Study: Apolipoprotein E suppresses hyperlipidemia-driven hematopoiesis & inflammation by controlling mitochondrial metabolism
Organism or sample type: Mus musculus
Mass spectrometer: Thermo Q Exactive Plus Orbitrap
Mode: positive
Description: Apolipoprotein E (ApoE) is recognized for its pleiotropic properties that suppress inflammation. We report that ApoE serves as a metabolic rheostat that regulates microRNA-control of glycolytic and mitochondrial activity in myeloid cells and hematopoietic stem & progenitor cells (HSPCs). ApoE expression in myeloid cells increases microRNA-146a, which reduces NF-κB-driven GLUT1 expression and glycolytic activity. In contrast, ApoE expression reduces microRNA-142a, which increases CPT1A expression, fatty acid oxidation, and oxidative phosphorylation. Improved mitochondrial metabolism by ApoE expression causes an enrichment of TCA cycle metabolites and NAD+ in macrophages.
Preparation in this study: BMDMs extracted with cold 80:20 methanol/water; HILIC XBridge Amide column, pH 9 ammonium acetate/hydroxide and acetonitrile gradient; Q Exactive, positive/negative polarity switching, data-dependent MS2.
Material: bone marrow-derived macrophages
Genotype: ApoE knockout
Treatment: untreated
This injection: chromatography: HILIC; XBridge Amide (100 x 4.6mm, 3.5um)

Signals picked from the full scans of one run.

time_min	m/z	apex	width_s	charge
9.30	263.1367	3.5e5	7	-
9.30	144.9274	3.4e5	5	-
9.30	225.0344	3.3e5	8	-
9.30	180.9872	3.3e5	8	-
9.30	233.0758	2.8e5	8	-
9.30	206.0273	2.4e5	8	-
9.30	252.0777	2.1e5	7	-
9.30	178.9248	2.0e5	7	-
9.30	180.9784	1.9e5	7	-
9.30	148.0037	1.5e5	7	-
9.33	344.9839	9.1e5	12	-
9.33	247.0039	4.6e5	15	-
9.33	342.9305	4.6e5	8	-
9.33	426.9868	4.6e5	23	-
9.33	508.9906	4.5e5	10	-
9.33	450.9763	4.4e5	13	-
9.33	329.0068	4.2e5	7	-
9.33	532.9796	3.7e5	7	-
9.33	128.0705	3.6e5	23	-
9.33	424.9336	3.5e5	8	-
9.33	262.9250	3.3e5	7	-
9.33	404.2059	3.2e5	97	-
9.33	590.9924	2.3e5	13	-
9.33	169.9858	1.9e5	5	-
9.33	411.0099	1.8e5	8	-
9.36	694.9853	1.2e6	52	1
9.36	82.9448	6.2e5	24	-
9.36	65.0129	3.9e5	7	-
9.36	203.9772	2.4e5	23	-
9.36	174.0140	2.0e5	5	-
9.36	105.0017	1.6e5	8	-
9.39	176.0659	3.4e5	95	-
9.39	123.9714	2.6e5	11	-
9.39	567.9889	1.7e5	8	-
9.41	186.9812	8.5e5	18	-
9.41	121.9743	7.2e5	15	-
9.41	104.9866	7.1e5	28	-
9.41	269.0262	5.3e5	24	-
9.41	105.0452	5.1e5	21	-
9.41	105.0311	4.1e5	23	-
9.41	217.0057	3.7e5	46	-
9.41	90.9766	3.7e5	13	-
9.41	64.0121	3.3e5	36	-
9.44	336.9854	6.6e5	83	-
9.44	299.0089	6.0e5	15	-
9.44	164.9479	5.4e5	29	-
9.44	269.1606	4.6e5	15	-
9.44	656.9649	4.6e5	31	-
9.44	381.0120	2.7e5	11	-
9.44	469.3281	2.3e5	28	-
9.44	754.9967	1.7e5	10	-
9.47	186.9782	6.3e5	21	-
9.47	818.9722	5.9e5	21	-
9.47	104.9857	5.6e5	20	-
9.47	206.0397	5.4e5	36	-
9.47	187.0264	4.8e5	10	-
9.47	104.9799	4.8e5	46	-
9.47	251.0323	3.3e5	18	-
9.47	160.0343	2.2e5	31	-
9.47	820.9705	2.2e5	23	-
9.47	463.0147	1.7e5	15	-
9.49	654.9681	1.1e6	49	-
9.49	418.9887	6.4e5	46	-
9.49	790.4916	5.4e5	20	-
9.49	162.0500	3.3e5	24	-
9.49	105.0473	3.3e5	20	-
9.49	749.9888	3.0e5	21	-
9.49	526.9877	2.0e5	18	-
9.52	736.9699	8.2e5	67	-
9.52	492.9596	5.8e5	28	-
9.52	582.9942	3.6e5	49	-
9.52	573.9912	3.5e5	16	-
9.52	738.9680	3.2e5	24	-
9.52	474.0053	2.9e5	16	-
9.55	172.9797	5.4e5	37	-
9.55	104.9523	3.4e5	26	-
9.55	63.9970	2.9e5	21	-
9.58	187.0451	9.6e5	119	-
9.58	187.0091	6.2e5	15	-
9.58	268.9704	5.3e5	65	-
9.58	146.0244	5.1e5	24	-
9.58	187.0884	5.1e5	49	-
9.58	119.0579	2.8e5	23	-
9.58	62.4863	1.6e5	16	-
9.60	269.0484	5.8e5	20	-
9.60	639.0147	5.6e5	11	-
9.60	500.9912	4.8e5	42	-
9.60	78.0314	4.6e5	44	-
9.60	851.0022	3.7e5	55	-
9.60	64.0111	3.4e5	16	-
9.60	268.9621	2.5e5	10	-
9.60	746.9980	2.2e5	16	-
9.63	187.0231	5.8e5	11	-
9.63	872.4931	5.2e5	52	-
9.63	105.0045	5.1e5	11	-
9.63	597.0491	4.4e5	18	-
9.63	64.0345	3.7e5	52	-
9.63	721.5171	2.8e5	20	-
9.63	104.9829	2.6e5	24	-
9.66	146.0139	5.0e5	20	-
